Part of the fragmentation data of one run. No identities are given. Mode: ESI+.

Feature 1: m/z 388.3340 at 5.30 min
283.2500, 999 | 225.0249, 641 | 132.0744, 478 | 299.0485, 291 | 223.0466, 212 | 284.2513, 196 | 226.0254, 140 | 207.0145, 109 | 281.0366, 106 | 114.0621, 99 | 388.3360, 96 | 149.0217, 71 | 283.0249, 63 | 224.0440, 61 | 227.0216, 59 | 300.0496, 57 | 150.0869, 52 | 88.0423, 49 | 167.0328, 44 | 133.0818, 43 | 265.0092, 40 | 208.9926, 37 | 70.0292, 36 | 86.0639, 32 | 228.0071, 32 | 171.0380, 29 | 166.9996, 28

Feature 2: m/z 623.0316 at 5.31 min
540.0035, 999 | 623.0314, 802 | 477.9845, 407 | 558.0137, 312 | 475.9902, 244 | 393.9629, 243 | 455.9816, 217 | 413.9709, 150 | 415.9656, 130 | 331.9433, 128 | 541.0048, 94 | 351.9500, 94 | 289.9296, 75 | 457.9783, 58 | 373.9576, 52 | 353.9464, 47 | 333.9388, 47 | 291.9251, 47 | 287.9341, 47 | 269.9219, 45 | 290.9149, 44 | 329.9488, 43 | 125.9635, 41 | 559.0181, 39 | 395.9587, 38 | 478.9851, 37

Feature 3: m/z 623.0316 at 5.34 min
540.0032, 999 | 623.0306, 799 | 477.9840, 402 | 558.0144, 329 | 393.9624, 248 | 475.9890, 230 | 455.9821, 203 | 413.9701, 164 | 415.9657, 136 | 331.9434, 131 | 541.0051, 93 | 351.9508, 87 | 289.9301, 68 | 457.9782, 65 | 269.9219, 53 | 291.9256, 49 | 287.9342, 46 | 353.9456, 44 | 333.9384, 43 | 395.9586, 43 | 329.9455, 41 | 373.9546, 39 | 311.9348, 38 | 290.9148, 36

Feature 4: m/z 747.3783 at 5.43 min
747.3759, 999 | 568.2792, 48 | 211.0619, 35 | 518.2760, 28 | 537.2980, 27 | 691.3052, 26 | 194.9808, 24 | 731.3669, 24 | 583.2494, 22 | 195.0659, 20 | 360.1815, 20 | 489.2485, 18 | 189.0696, 18 | 730.3813, 17 | 387.1384, 16 | 569.2855, 16 | 694.2868, 16

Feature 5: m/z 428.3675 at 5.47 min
309.2661, 999 | 310.2704, 269 | 428.3658, 77 | 311.2792, 61 | 84.0456, 32 | 81.0360, 29 | 97.0694, 27 | 135.0896, 26 | 95.0522, 25 | 123.0877, 24 | 184.9680, 21 | 107.0548, 21

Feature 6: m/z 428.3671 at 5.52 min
309.2663, 999 | 310.2712, 261 | 428.3661, 82 | 311.2739, 64 | 95.0531, 54 | 84.0477, 48 | 299.2457, 34 | 109.0695, 27 | 327.2760, 26 | 130.9748, 23 | 82.0406, 21 | 149.1033, 21 | 97.0716, 20

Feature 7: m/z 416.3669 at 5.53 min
297.2658, 999 | 283.2493, 426 | 298.2679, 225 | 284.2524, 109 | 416.3660, 64 | 299.2710, 32 | 132.0740, 22

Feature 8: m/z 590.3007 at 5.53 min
311.2829, 999 | 312.2865, 277 | 510.3448, 70 | 547.2874, 62 | 244.0699, 29 | 430.3858, 23 | 263.1260, 21

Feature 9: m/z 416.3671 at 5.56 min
297.2661, 999 | 283.2495, 784 | 298.2692, 250 | 284.2532, 222 | 416.3649, 85 | 299.2706, 31 | 285.2537, 27

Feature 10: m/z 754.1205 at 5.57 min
751.5217, 999 | 330.1366, 646 | 752.5229, 456 | 302.1392, 435 | 443.2306, 191 | 86.0631, 178 | 129.0766, 159 | 360.1820, 141 | 331.1385, 135 | 303.1456, 122 | 258.1311, 113 | 750.5068, 98 | 751.3776, 93 | 530.2575, 91 | 489.2299, 89 | 263.1248, 86 | 500.2690, 77 | 171.0907, 70 | 489.3198, 66 | 437.1866, 65 | 199.1657, 60 | 284.1350, 60 | 613.3470, 60 | 343.2192, 54 | 143.0948, 52 | 275.1927, 52 | 217.0461, 49

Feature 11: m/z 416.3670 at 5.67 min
311.2824, 999 | 132.0748, 752 | 312.2861, 314 | 416.3658, 165 | 114.0621, 86 | 133.0783, 68 | 150.0873, 57 | 251.0314, 54 | 88.0426, 36 | 283.2481, 33 | 313.2888, 26 | 70.0294, 22

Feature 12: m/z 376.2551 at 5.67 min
145.0758, 999 | 119.0568, 553 | 159.0931, 472 | 117.0409, 241 | 131.0588, 192 | 86.0272, 168 | 146.0792, 129 | 120.0600, 80 | 376.2541, 57 | 157.0774, 53 | 185.1105, 49 | 160.0965, 44 | 91.0210, 37 | 171.0944, 37 | 143.0605, 36 | 118.0448, 35 | 115.0250, 30 | 249.1476, 28 | 129.0413, 25 | 133.0728, 24

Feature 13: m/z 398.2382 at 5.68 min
398.2386, 999 | 396.2236, 41 | 396.1584, 40 | 283.2546, 34 | 95.0533, 21 | 109.0699, 20 | 285.2291, 19 | 147.0904, 16

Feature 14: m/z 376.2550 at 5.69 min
145.0755, 999 | 119.0570, 812 | 159.0928, 493 | 117.0412, 253 | 131.0583, 185 | 86.0266, 177 | 146.0787, 130 | 120.0613, 93 | 185.1102, 64 | 160.0959, 60 | 376.2532, 51 | 157.0769, 42 | 171.0956, 39 | 118.0450, 36 | 91.0204, 29 | 129.0436, 26 | 133.0733, 24 | 143.0594, 20

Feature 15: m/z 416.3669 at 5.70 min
311.2824, 999 | 132.0747, 828 | 312.2856, 310 | 416.3661, 240 | 114.0620, 124 | 150.0877, 90 | 133.0783, 58 | 251.0304, 53 | 283.2476, 35 | 313.2897, 30 | 297.2637, 29 | 88.0437, 22

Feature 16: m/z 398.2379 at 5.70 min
398.2375, 999 | 396.2183, 28

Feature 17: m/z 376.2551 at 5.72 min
145.0758, 999 | 119.0569, 734 | 159.0928, 380 | 117.0407, 219 | 86.0266, 155 | 131.0586, 150 | 146.0796, 133 | 376.2542, 93 | 160.0961, 92 | 120.0603, 83 | 185.1127, 52 | 98.0283, 43 | 157.0777, 34 | 171.0936, 34 | 118.0435, 33 | 133.0735, 33 | 130.0487, 32 | 91.0215, 27 | 143.0572, 26 | 129.0437, 23

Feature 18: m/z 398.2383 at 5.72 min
398.2370, 999 | 297.2648, 62 | 285.2269, 25 | 237.1030, 24

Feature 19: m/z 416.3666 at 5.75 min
311.2823, 999 | 132.0750, 664 | 312.2854, 285 | 416.3652, 180 | 114.0613, 87 | 150.0890, 73 | 133.0783, 63 | 88.0432, 56 | 109.0698, 21

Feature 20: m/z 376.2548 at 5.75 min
145.0754, 999 | 119.0569, 936 | 159.0930, 413 | 117.0413, 228 | 131.0588, 137 | 86.0267, 128 | 146.0777, 112 | 120.0600, 102 | 204.1553, 67 | 376.2529, 63 | 133.0759, 59 | 91.0213, 58 | 185.1122, 53 | 160.0954, 41 | 129.0462, 40 | 157.0754, 33 | 143.0600, 28 | 190.1004, 27 | 230.1365, 23 | 148.9914, 23 | 118.0418, 22 | 128.0332, 22 | 172.0953, 20

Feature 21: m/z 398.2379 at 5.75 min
398.2377, 999 | 283.2510, 57 | 159.0921, 49 | 340.3454, 40

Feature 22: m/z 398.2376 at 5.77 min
398.2366, 999 | 283.2455, 157 | 131.0569, 95 | 95.0529, 89 | 159.0939, 89

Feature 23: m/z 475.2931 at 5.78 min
251.0306, 999 | 307.0975, 924 | 363.1622, 664 | 308.1005, 205 | 364.1652, 204 | 252.0333, 111 | 311.2806, 35 | 245.0465, 29 | 105.0041, 27 | 195.0607, 26 | 253.0354, 26 | 394.3219, 24 | 147.0905, 23 | 365.1744, 23 | 309.1050, 22 | 419.2228, 22

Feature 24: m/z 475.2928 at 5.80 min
251.0308, 999 | 307.0966, 893 | 363.1627, 577 | 308.1010, 155 | 364.1664, 136 | 252.0335, 130 | 419.2288, 42 | 195.0622, 33 | 269.0404, 30 | 253.0322, 24 | 105.0031, 24 | 299.0493, 22 | 325.1090, 21

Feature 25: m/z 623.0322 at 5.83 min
540.0034, 999 | 623.0322, 811 | 477.9850, 354 | 558.0155, 294 | 393.9631, 233 | 475.9897, 230 | 455.9825, 207 | 415.9666, 132 | 413.9694, 130 | 331.9442, 122 | 541.0056, 92 | 351.9506, 74 | 289.9308, 58 | 457.9799, 56 | 269.9225, 54 | 290.9136, 48 | 333.9383, 45 | 329.9466, 43 | 395.9587, 42 | 287.9340, 41 | 353.9462, 41 | 373.9553, 39 | 125.9635, 38 | 311.9362, 38 | 291.9263, 38 | 478.9805, 37

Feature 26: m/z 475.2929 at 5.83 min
251.0307, 999 | 307.0971, 809 | 363.1629, 619 | 252.0349, 187 | 308.1001, 178 | 364.1664, 143 | 419.2269, 47 | 147.0918, 27 | 325.1080, 22 | 365.1715, 21

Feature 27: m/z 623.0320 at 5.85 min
540.0040, 999 | 623.0322, 749 | 477.9841, 399 | 558.0143, 318 | 393.9630, 249 | 455.9825, 232 | 475.9888, 229 | 413.9691, 154 | 331.9435, 149 | 415.9659, 136 | 351.9517, 106 | 541.0072, 80 | 289.9292, 76 | 457.9784, 67 | 373.9563, 56 | 353.9459, 55 | 269.9222, 52 | 287.9335, 50 | 290.9139, 46 | 333.9381, 46 | 125.9636, 45 | 395.9572, 44 | 311.9348, 44 | 329.9464, 42 | 478.9839, 39 | 274.9162, 38 | 291.9250, 38 | 411.9731, 36

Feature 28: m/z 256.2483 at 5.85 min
256.2475, 999 | 102.0608, 137 | 88.0427, 60 | 116.0780, 52 | 130.0959, 29 | 100.0433, 27 | 74.0245, 22 | 130.9755, 18 | 85.0680, 15 | 135.0883, 14 | 95.0530, 14 | 86.0260, 12 | 103.0237, 12 | 186.1660, 11 | 121.0753, 11

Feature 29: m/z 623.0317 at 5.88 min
540.0040, 999 | 623.0316, 787 | 477.9851, 389 | 558.0150, 333 | 475.9898, 231 | 393.9632, 221 | 455.9828, 202 | 413.9718, 145 | 415.9660, 132 | 331.9433, 128 | 351.9501, 97 | 541.0062, 88 | 457.9787, 79 | 289.9285, 71 | 333.9388, 54 | 329.9470, 52 | 353.9471, 52 | 269.9223, 51 | 290.9139, 49 | 395.9608, 48 | 291.9260, 47 | 373.9559, 43 | 478.9822, 43 | 287.9335, 42 | 349.9540, 42 | 391.9692, 39 | 311.9372, 39 | 309.9403, 38

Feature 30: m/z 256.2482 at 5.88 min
256.2480, 999 | 116.0771, 162 | 74.0231, 62 | 88.0433, 58 | 130.9757, 54 | 102.0605, 48 | 144.1111, 33

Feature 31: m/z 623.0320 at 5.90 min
540.0039, 999 | 623.0317, 747 | 477.9846, 366 | 558.0144, 347 | 393.9626, 247 | 455.9823, 208 | 475.9890, 206 | 413.9703, 160 | 331.9435, 142 | 415.9669, 142 | 541.0058, 105 | 351.9501, 94 | 289.9297, 71 | 457.9790, 70 | 269.9225, 57 | 329.9471, 54 | 373.9558, 53 | 353.9466, 51 | 395.9585, 51 | 290.9141, 47 | 125.9636, 47 | 291.9244, 45 | 333.9372, 44 | 287.9337, 42 | 478.9839, 39 | 311.9350, 39 | 391.9681, 36 | 292.9107, 34

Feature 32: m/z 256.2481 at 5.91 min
256.2481, 999 | 88.0434, 150 | 102.0606, 121 | 116.0782, 48 | 144.1105, 44 | 172.1460, 43 | 83.0521, 35 | 130.0958, 31 | 74.0240, 30

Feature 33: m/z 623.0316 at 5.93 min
540.0031, 999 | 623.0313, 753 | 477.9845, 423 | 558.0142, 305 | 393.9624, 257 | 475.9881, 220 | 455.9815, 211 | 413.9699, 151 | 331.9433, 141 | 415.9649, 137 | 351.9500, 99 | 541.0061, 94 | 289.9301, 68 | 457.9774, 53 | 269.9202, 50 | 353.9463, 48 | 291.9263, 47 | 478.9808, 47 | 333.9393, 44 | 287.9348, 42 | 125.9631, 41 | 290.9145, 41 | 329.9475, 40 | 395.9574, 40 | 311.9349, 38 | 274.9186, 38 | 352.9363, 37 | 391.9672, 36

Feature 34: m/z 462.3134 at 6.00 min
462.3130, 999 | 350.1832, 218 | 459.3488, 80 | 225.0248, 63 | 351.1933, 55

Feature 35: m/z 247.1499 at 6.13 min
124.0583, 999 | 120.0523, 284 | 154.0515, 150 | 125.0587, 112 | 148.0610, 98 | 83.0256, 86 | 165.0904, 85 | 98.0285, 68 | 103.0217, 64 | 107.0323, 60 | 172.0883, 58 | 245.1236, 45

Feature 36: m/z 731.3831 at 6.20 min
731.3818, 999 | 714.3768, 87 | 520.2948, 79 | 675.3228, 41 | 715.3787, 37 | 194.9819, 26 | 195.0630, 25 | 521.2966, 25 | 211.0596, 23 | 537.3025, 20 | 677.3168, 14 | 676.3209, 12 | 716.3735, 12 | 511.1869, 11 | 299.1015, 10 | 658.3152, 9 | 519.2695, 9 | 212.0627, 8 | 567.2593, 8 | 505.2747, 8 | 481.2278, 7 | 504.2651, 7 | 659.3065, 7 | 518.2834, 7 | 536.2957, 6 | 717.3675, 6 | 464.2267, 6 | 522.2824, 6

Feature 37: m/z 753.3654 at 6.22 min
753.3637, 999 | 86.0632, 130 | 302.1382, 71 | 751.4459, 66 | 166.0604, 63 | 240.1171, 57 | 263.1209, 56 | 198.9540, 49

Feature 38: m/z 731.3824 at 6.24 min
731.3823, 999 | 520.2961, 85 | 714.3768, 76 | 194.9828, 66 | 675.3181, 60 | 715.3881, 42 | 184.0522, 30 | 195.0618, 26 | 211.0580, 25 | 716.3878, 24 | 644.0035, 23 | 677.3178, 21 | 537.4928, 21 | 521.3029, 20 | 538.4903, 19 | 658.3227, 17 | 559.4857, 13

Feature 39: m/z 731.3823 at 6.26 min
731.3835, 999 | 714.3772, 112 | 194.9844, 86 | 211.0598, 49 | 520.2983, 46 | 521.2966, 45 | 715.3814, 36 | 184.0514, 29 | 504.2688, 27 | 677.3105, 25 | 675.3238, 24 | 676.3254, 23 | 145.0750, 22 | 716.3964, 22 | 372.1605, 21 | 538.4962, 21

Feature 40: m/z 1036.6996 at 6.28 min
1036.6952, 999 | 699.4683, 947 | 455.2808, 683 | 582.4097, 536 | 227.1561, 433 | 342.1923, 410 | 700.4745, 410 | 685.4504, 376 | 469.3239, 326 | 338.2213, 292 | 356.2351, 277 | 451.3136, 266 | 568.3723, 249 | 695.4971, 225 | 199.1599, 220 | 923.6129, 206 | 681.4525, 206 | 1018.6837, 186 | 564.3984, 159 | 697.4354, 158 | 1008.7032, 157 | 586.3796, 147 | 229.1016, 146 | 810.5218, 134 | 470.3256, 134 | 569.3700, 133 | 201.1035, 131 | 924.6135, 129

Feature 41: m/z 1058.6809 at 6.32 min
1058.6809, 999

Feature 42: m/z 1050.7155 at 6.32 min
1050.7136, 999 | 699.4667, 991 | 455.2813, 612 | 700.4709, 460 | 342.1925, 428 | 596.4272, 353 | 227.1586, 327 | 483.3400, 286 | 352.2400, 285 | 465.3266, 255 | 937.6259, 232 | 568.3714, 210 | 370.2498, 175 | 578.4152, 152 | 245.1701, 151 | 86.0632, 150 | 456.2825, 140 | 229.1021, 133 | 473.2939, 124 | 586.3784, 120 | 919.6285, 112 | 681.4581, 112 | 711.4557, 110 | 938.6282, 110 | 1032.7002, 109 | 597.4269, 108 | 1022.7216, 108 | 199.1617, 107

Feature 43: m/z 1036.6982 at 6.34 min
1036.6984, 999 | 685.4510, 965 | 455.2814, 754 | 342.1923, 482 | 227.1578, 423 | 686.4542, 395 | 483.3387, 283 | 352.2388, 277 | 370.2502, 236 | 596.4268, 221 | 582.4105, 219 | 465.3278, 219 | 699.4674, 214 | 229.1008, 194 | 923.6133, 179 | 568.3699, 177 | 86.0630, 175 | 199.1612, 170 | 456.2845, 160 | 1018.6884, 158 | 231.1530, 147 | 459.2773, 146 | 469.3222, 143 | 572.3639, 131 | 667.4402, 127 | 578.4146, 124 | 709.5112, 123 | 409.2739, 117

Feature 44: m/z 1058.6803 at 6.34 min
1058.6796, 999 | 707.4327, 6

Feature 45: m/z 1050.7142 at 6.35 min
699.4661, 999 | 1050.7128, 827 | 455.2812, 706 | 342.1921, 411 | 700.4689, 411 | 596.4266, 334 | 227.1574, 319 | 483.3393, 308 | 937.6302, 225 | 465.3262, 224 | 352.2386, 217 | 568.3684, 188 | 370.2490, 169 | 245.1707, 166 | 586.3806, 163 | 578.4162, 149 | 709.5140, 148 | 473.2923, 147 | 86.0627, 133 | 199.1608, 130 | 229.1013, 124 | 681.4576, 110 | 340.2493, 106 | 597.4309, 104 | 360.2048, 103 | 824.5412, 100 | 938.6307, 100 | 1022.7224, 100

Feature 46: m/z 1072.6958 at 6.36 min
1072.6973, 999 | 1058.6851, 20 | 828.5045, 11 | 473.2353, 9 | 721.4581, 8 | 201.1001, 8 | 199.1633, 8 | 831.5096, 8 | 1059.6859, 8 | 1060.6875, 8 | 355.0568, 7

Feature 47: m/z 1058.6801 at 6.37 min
1058.6802, 999 | 707.4443, 7

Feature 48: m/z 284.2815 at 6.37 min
284.2806, 999 | 88.0425, 122 | 102.0609, 96 | 130.0976, 36 | 116.0765, 33 | 83.0531, 20 | 100.0435, 18 | 95.0535, 17 | 84.0489, 16 | 172.1450, 16 | 97.0332, 15

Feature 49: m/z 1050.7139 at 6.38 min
699.4673, 999 | 1050.7150, 719 | 455.2813, 512 | 700.4697, 355 | 342.1928, 322 | 596.4246, 320 | 227.1577, 275 | 483.3393, 239 | 370.2489, 235 | 352.2368, 182 | 937.6279, 178 | 465.3315, 167 | 824.5381, 162 | 568.3683, 155 | 456.2827, 149 | 578.4174, 136 | 229.0994, 135 | 199.1602, 133 | 245.1688, 130 | 86.0635, 126 | 586.3801, 115 | 473.2905, 109 | 709.5154, 108 | 360.2031, 103 | 701.4702, 95 | 409.2738, 94 | 1032.7010, 93 | 938.6319, 90

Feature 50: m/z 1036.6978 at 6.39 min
685.4498, 999 | 1036.6979, 880 | 455.2811, 640 | 342.1934, 389 | 686.4537, 366 | 227.1584, 343 | 352.2379, 307 | 483.3396, 278 | 370.2495, 230 | 465.3266, 226 | 596.4280, 206 | 582.4105, 201 | 86.0627, 186 | 229.1009, 177 | 923.6093, 174 | 456.2848, 167 | 568.3670, 161 | 231.1520, 160 | 699.4666, 143 | 572.3616, 138 | 578.4154, 138 | 199.1609, 134 | 1018.6870, 132 | 409.2731, 127 | 459.2767, 123 | 667.4409, 122 | 469.3222, 118 | 346.1872, 111

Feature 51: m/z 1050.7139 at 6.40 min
699.4667, 999 | 1050.7130, 896 | 455.2813, 597 | 700.4711, 418 | 342.1921, 364 | 596.4265, 301 | 483.3379, 300 | 227.1577, 251 | 370.2499, 209 | 352.2384, 191 | 568.3688, 183 | 465.3274, 182 | 937.6270, 176 | 199.1607, 169 | 86.0628, 156 | 245.1695, 148 | 709.5135, 147 | 578.4136, 131 | 597.4303, 130 | 1032.7021, 123 | 701.4698, 123 | 456.2845, 122 | 473.2937, 119 | 586.3799, 118 | 1033.7046, 100 | 681.4557, 99 | 409.2736, 98 | 938.6294, 97

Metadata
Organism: Bacillus sp.
Acquired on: impact HD
Preparation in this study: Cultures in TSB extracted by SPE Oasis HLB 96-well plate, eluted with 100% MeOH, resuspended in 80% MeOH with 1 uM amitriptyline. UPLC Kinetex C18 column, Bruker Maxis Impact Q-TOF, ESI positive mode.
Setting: human skin isolate
Medium: TSB
Material: culture extract of skin isolate
Extract: SPE HLB, 100% MeOH elution
Dataset: Human Skin Microbiome Isolates
MassIVE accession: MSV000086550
